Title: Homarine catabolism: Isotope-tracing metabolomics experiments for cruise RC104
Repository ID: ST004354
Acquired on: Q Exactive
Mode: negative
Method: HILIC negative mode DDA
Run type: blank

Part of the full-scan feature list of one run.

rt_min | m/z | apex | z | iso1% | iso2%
10.93 | 209.8433 | 1.4e4 | - | - | -
10.95 | 112.9843 | 5.2e4 | - | - | -
10.95 | 230.8030 | 2.5e4 | - | - | -
10.95 | 117.9997 | 2.4e4 | - | - | -
10.95 | 97.2156 | 2.0e4 | - | - | -
10.95 | 96.9864 | 1.9e4 | - | - | -
10.95 | 192.8735 | 1.9e4 | - | - | -
10.95 | 258.9209 | 1.8e4 | - | - | -
10.95 | 283.6316 | 1.5e4 | - | - | -
10.95 | 171.1381 | 1.4e4 | - | - | -
10.97 | 207.8460 | 3.6e4 | - | - | -
10.97 | 213.8621 | 2.1e4 | - | - | -
10.97 | 134.0712 | 1.6e4 | - | - | -
10.97 | 228.0696 | 1.6e4 | - | - | -
10.97 | 212.2368 | 1.3e4 | - | - | -
10.99 | 68.0129 | 5.6e4 | - | - | -
10.99 | 157.0097 | 5.4e4 | - | - | -
10.99 | 199.0041 | 2.0e4 | - | - | -
10.99 | 305.8463 | 1.5e4 | - | - | -
11.01 | 130.0399 | 8.5e4 | - | - | -
11.01 | 122.0348 | 7.2e4 | - | - | -
11.01 | 163.0616 | 6.7e4 | - | - | -
11.01 | 61.1148 | 6.2e4 | - | - | -
11.01 | 93.0082 | 6.1e4 | - | - | -
11.01 | 110.0347 | 5.4e4 | - | - | -
11.01 | 124.0505 | 4.9e4 | - | - | -
11.01 | 175.0617 | 4.5e4 | - | - | -
11.01 | 90.0085 | 3.9e4 | - | - | -
11.01 | 61.0362 | 3.7e4 | - | - | -
11.01 | 116.0242 | 3.2e4 | - | - | -
11.01 | 144.0556 | 3.2e4 | - | - | -
11.01 | 242.7863 | 2.4e4 | - | - | -
11.01 | 119.0238 | 2.2e4 | - | - | -
11.01 | 293.1758 | 1.8e4 | - | - | -
11.01 | 160.0507 | 1.7e4 | - | - | -
11.01 | 248.8383 | 1.5e4 | - | - | -
11.01 | 128.9180 | 1.4e4 | - | - | -
11.01 | 138.0297 | 1.2e4 | - | - | -
11.03 | 204.8481 | 7.2e4 | - | - | -
11.03 | 190.8763 | 6.1e4 | - | - | -
11.03 | 99.9689 | 6.0e4 | - | - | -
11.03 | 210.8396 | 2.5e4 | - | - | -
11.03 | 173.0458 | 2.2e4 | - | - | -
11.03 | 123.0188 | 2.0e4 | - | - | -
11.03 | 229.8066 | 1.5e4 | - | - | -
11.03 | 61.0025 | 1.4e4 | - | - | -
11.03 | 118.0034 | 1.3e4 | - | - | -
11.03 | 266.8337 | 1.2e4 | - | - | -
11.06 | 171.8309 | 3.8e4 | - | - | -
11.06 | 204.8568 | 2.9e4 | - | - | -
11.06 | 250.8354 | 1.7e4 | - | - | -
11.06 | 123.6631 | 1.2e4 | - | - | -
11.07 | 136.8620 | 8.5e4 | - | - | -
11.07 | 227.8093 | 3.7e4 | - | - | -
11.07 | 168.8837 | 2.1e4 | - | - | -
11.07 | 115.9197 | 2.0e4 | - | - | -
11.07 | 215.0822 | 1.4e4 | - | - | -
11.07 | 232.8691 | 1.4e4 | - | - | -
11.07 | 61.0098 | 1.3e4 | - | - | -
11.07 | 169.8344 | 1.3e4 | - | - | -
11.09 | 61.1150 | 8.0e4 | - | - | -
11.09 | 225.8122 | 5.4e4 | - | - | -
11.09 | 169.9164 | 2.9e4 | - | - | -
11.11 | 228.8058 | 7.3e4 | - | - | -
11.11 | 110.9332 | 5.6e4 | - | - | -
11.11 | 161.9018 | 3.0e4 | - | - | -
11.11 | 227.9073 | 1.8e4 | - | - | -
11.11 | 286.7647 | 1.7e4 | - | - | -
11.13 | 184.8933 | 3.9e4 | - | - | -
11.13 | 166.8357 | 3.6e4 | - | - | -
11.13 | 187.8827 | 3.4e4 | - | - | -
11.13 | 189.8798 | 2.9e4 | - | - | -
11.13 | 246.8701 | 2.4e4 | - | - | -
11.13 | 128.0341 | 2.3e4 | - | - | -
11.13 | 170.8808 | 2.2e4 | - | - | -
11.13 | 212.1314 | 2.1e4 | - | - | -
11.13 | 282.8024 | 1.8e4 | - | - | -
11.13 | 132.0291 | 1.6e4 | - | - | -
11.13 | 118.9505 | 1.5e4 | - | - | -
11.15 | 170.9128 | 8.1e4 | - | - | -
11.15 | 96.9760 | 4.9e4 | - | - | -
11.15 | 166.8340 | 4.8e4 | - | - | -
11.15 | 171.8311 | 3.8e4 | - | - | -
11.15 | 244.8729 | 1.8e4 | - | - | -
11.15 | 76.9576 | 1.4e4 | - | - | -
11.15 | 117.0193 | 1.2e4 | - | - | -
11.18 | 61.0179 | 3.7e4 | - | - | -
11.18 | 264.8364 | 1.8e4 | - | - | -
11.18 | 228.8719 | 1.3e4 | - | - | -
11.20 | 228.9039 | 3.6e4 | - | - | -
11.20 | 186.8905 | 3.1e4 | - | - | -
11.20 | 159.8442 | 2.4e4 | - | - | -
11.20 | 174.8268 | 2.1e4 | - | - | -
11.20 | 202.8597 | 1.7e4 | - | - | -
11.20 | 161.0823 | 1.4e4 | - | - | -
11.22 | 160.8426 | 5.1e4 | - | - | -
11.22 | 93.0081 | 4.6e4 | - | - | -
11.22 | 161.8414 | 4.2e4 | - | - | -
11.22 | 119.0239 | 2.2e4 | - | - | -
11.22 | 187.0614 | 2.0e4 | - | - | -
11.22 | 184.0621 | 1.3e4 | - | - | -
11.22 | 164.0456 | 1.2e4 | - | - | -
11.24 | 174.8282 | 3.9e4 | - | - | -
11.24 | 226.9067 | 3.5e4 | - | - | -
11.24 | 168.9242 | 2.0e4 | - | - | -
11.24 | 193.8149 | 1.6e4 | - | - | -
11.24 | 154.9442 | 1.5e4 | - | - | -
11.24 | 230.9010 | 1.4e4 | - | - | -
11.26 | 158.8457 | 6.7e4 | - | - | -
11.26 | 110.9332 | 4.8e4 | - | - | -
11.26 | 166.8322 | 3.4e4 | - | - | -
11.26 | 173.8282 | 1.7e4 | - | - | -
11.26 | 208.9084 | 1.7e4 | - | - | -
11.26 | 176.8252 | 1.5e4 | - | - | -
11.26 | 132.9513 | 1.3e4 | - | - | -
11.28 | 152.9467 | 6.0e4 | - | - | -
11.28 | 209.9484 | 6.0e4 | - | - | -
11.28 | 166.9270 | 5.1e4 | - | - | -
11.28 | 201.8014 | 4.1e4 | - | - | -
11.28 | 151.9502 | 3.6e4 | - | - | -
11.28 | 210.9379 | 3.4e4 | - | - | -
11.28 | 224.9180 | 2.0e4 | - | - | -
11.28 | 209.9413 | 1.8e4 | - | - | -
11.28 | 242.8842 | 1.6e4 | - | - | -
11.28 | 244.8816 | 1.5e4 | - | - | -
11.28 | 105.9882 | 1.2e4 | - | - | -
11.30 | 80.9155 | 6.7e4 | - | - | -
11.30 | 208.9405 | 4.0e4 | - | - | -
11.30 | 159.0666 | 2.7e4 | - | - | -
11.30 | 190.9422 | 2.4e4 | - | - | -
11.30 | 140.9182 | 1.8e4 | - | - | -
11.30 | 239.1398 | 1.5e4 | - | - | -
11.30 | 226.9150 | 1.2e4 | - | - | -
11.32 | 141.0003 | 6.1e4 | - | - | -
11.32 | 134.9848 | 1.6e4 | - | - | -
11.32 | 89.0132 | 1.3e4 | - | - | -
11.37 | 96.9761 | 5.2e4 | - | - | -
11.37 | 211.9385 | 1.2e4 | - | - | -
11.39 | 120.0555 | 8.4e4 | - | - | -
11.39 | 122.0348 | 7.8e4 | - | - | -
11.39 | 136.0505 | 7.5e4 | - | - | -
11.39 | 130.0399 | 6.2e4 | - | - | -
11.39 | 107.0431 | 5.2e4 | - | - | -
11.39 | 110.0347 | 5.1e4 | - | - | -
11.39 | 68.0129 | 4.9e4 | - | - | -
11.39 | 162.0663 | 3.4e4 | - | - | -
11.39 | 149.0458 | 3.2e4 | - | - | -
11.39 | 173.0825 | 3.0e4 | - | - | -
11.39 | 124.0062 | 2.8e4 | - | - | -
11.39 | 134.0712 | 2.5e4 | - | - | -
11.39 | 108.0554 | 2.4e4 | - | - | -
11.39 | 135.0552 | 2.1e4 | - | - | -
11.39 | 110.0428 | 1.9e4 | - | - | -
11.39 | 96.9105 | 1.7e4 | - | - | -
11.39 | 133.0590 | 1.6e4 | - | - | -
11.39 | 142.9162 | 1.5e4 | - | - | -
11.39 | 94.9125 | 1.5e4 | - | - | -
11.39 | 202.0728 | 1.4e4 | - | - | -
11.39 | 311.3978 | 1.4e4 | - | - | -
11.39 | 206.1623 | 1.3e4 | - | - | -
11.42 | 123.9009 | 5.5e4 | - | - | -
11.42 | 124.0504 | 5.1e4 | - | - | -
11.42 | 62.9841 | 1.8e4 | - | - | -
11.42 | 257.4221 | 1.8e4 | - | - | -
11.42 | 138.0298 | 1.6e4 | - | - | -
11.42 | 127.0501 | 1.2e4 | - | - | -
11.44 | 61.0168 | 6.7e4 | - | - | -
11.44 | 211.9115 | 4.1e4 | - | - | -
11.44 | 212.2364 | 2.2e4 | - | - | -
11.44 | 284.2675 | 1.7e4 | - | - | -
11.44 | 129.0546 | 1.7e4 | - | - | -
11.44 | 298.9035 | 1.5e4 | - | - | -
11.44 | 212.1226 | 1.3e4 | - | - | -
11.44 | 256.4231 | 1.1e4 | - | - | -
11.46 | 61.1150 | 7.3e4 | - | - | -
11.46 | 125.8991 | 2.8e4 | - | - | -
11.46 | 250.9627 | 1.4e4 | - | - | -
11.46 | 168.0116 | 1.1e4 | - | - | -
11.48 | 134.9594 | 5.9e4 | - | - | -
11.48 | 95.9748 | 4.7e4 | - | - | -
11.48 | 85.0282 | 4.2e4 | - | - | -
11.50 | 253.9241 | 1.3e4 | - | - | -
11.50 | 221.1540 | 1.2e4 | - | - | -
11.52 | 82.9528 | 1.7e4 | - | - | -
11.52 | 157.0104 | 1.2e4 | - | - | -
11.55 | 155.9993 | 6.5e4 | - | - | -
11.55 | 212.1325 | 3.1e4 | - | - | -
11.55 | 125.8979 | 2.1e4 | - | - | -
11.55 | 61.9979 | 1.8e4 | - | - | -
11.55 | 256.9217 | 1.5e4 | - | - | -
11.55 | 340.9163 | 1.4e4 | - | - | -
11.55 | 154.0864 | 1.4e4 | - | - | -
11.55 | 84.0191 | 1.4e4 | - | - | -
11.55 | 116.8984 | 1.3e4 | - | - | -
11.55 | 232.9522 | 1.2e4 | - | - | -
11.57 | 121.0283 | 4.0e4 | - | - | -
11.57 | 230.9543 | 1.6e4 | - | - | -
11.57 | 161.0449 | 1.6e4 | - | - | -
11.57 | 290.9554 | 1.2e4 | - | - | -
11.59 | 122.0348 | 6.4e4 | - | - | -
